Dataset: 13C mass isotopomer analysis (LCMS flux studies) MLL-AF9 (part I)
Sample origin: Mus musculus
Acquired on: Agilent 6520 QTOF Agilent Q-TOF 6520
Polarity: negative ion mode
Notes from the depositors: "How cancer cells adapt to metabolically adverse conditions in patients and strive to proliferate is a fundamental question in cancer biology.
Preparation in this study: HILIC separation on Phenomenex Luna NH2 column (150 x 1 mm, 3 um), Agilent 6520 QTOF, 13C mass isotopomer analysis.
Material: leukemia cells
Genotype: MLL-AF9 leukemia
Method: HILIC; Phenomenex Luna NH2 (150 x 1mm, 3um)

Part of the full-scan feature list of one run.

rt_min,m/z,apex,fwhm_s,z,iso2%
3.22,321.237,3.7e3,10,-,-
3.22,317.224,2.5e3,13,-,-
3.22,320.242,2.0e3,11,-,-
3.22,457.315,1.8e3,11,-,-
3.22,699.493,1.3e3,35,-,-
3.24,495.347,5.2e3,9,1,-
3.24,383.351,4.6e3,13,1,-
3.24,710.502,3.1e3,7,-,-
3.24,691.454,3.0e3,15,1,-
3.24,271.227,2.1e3,9,-,-
3.24,792.553,2.1e3,25,-,-
3.24,693.466,2.0e3,18,1,-
3.24,377.236,1.9e3,13,-,-
3.24,724.484,1.6e3,34,-,-
3.24,569.369,1.4e3,11,-,-
3.24,814.530,1.3e3,21,-,-
3.24,997.014,1.2e3,60,-,-
3.26,401.319,4.7e3,29,1,-
3.26,287.272,4.2e3,12,-,-
3.26,689.428,3.9e3,12,1,-
3.26,754.529,2.1e3,54,1,-
3.26,288.275,1.8e3,11,-,-
3.26,778.533,1.7e3,23,-,-
3.26,249.150,1.6e3,6,-,-
3.26,839.555,1.4e3,15,-,-
3.26,816.563,1.3e3,39,-,-
3.26,687.408,1.3e3,34,-,-
3.27,289.278,3.1e3,12,1,-
3.27,711.507,2.7e3,22,-,-
3.27,756.523,2.5e3,82,-,-
3.27,409.366,1.8e3,11,-,-
3.27,466.164,1.8e3,10,-,-
3.27,862.623,1.7e3,13,-,-
3.27,353.214,1.2e3,12,-,-
3.29,267.232,3.9e3,13,-,-
3.29,743.495,3.8e3,18,-,-
3.29,753.549,2.6e3,94,-,-
3.29,812.533,2.3e3,39,-,-
3.29,265.262,1.8e3,11,-,-
3.29,422.247,1.6e3,17,-,-
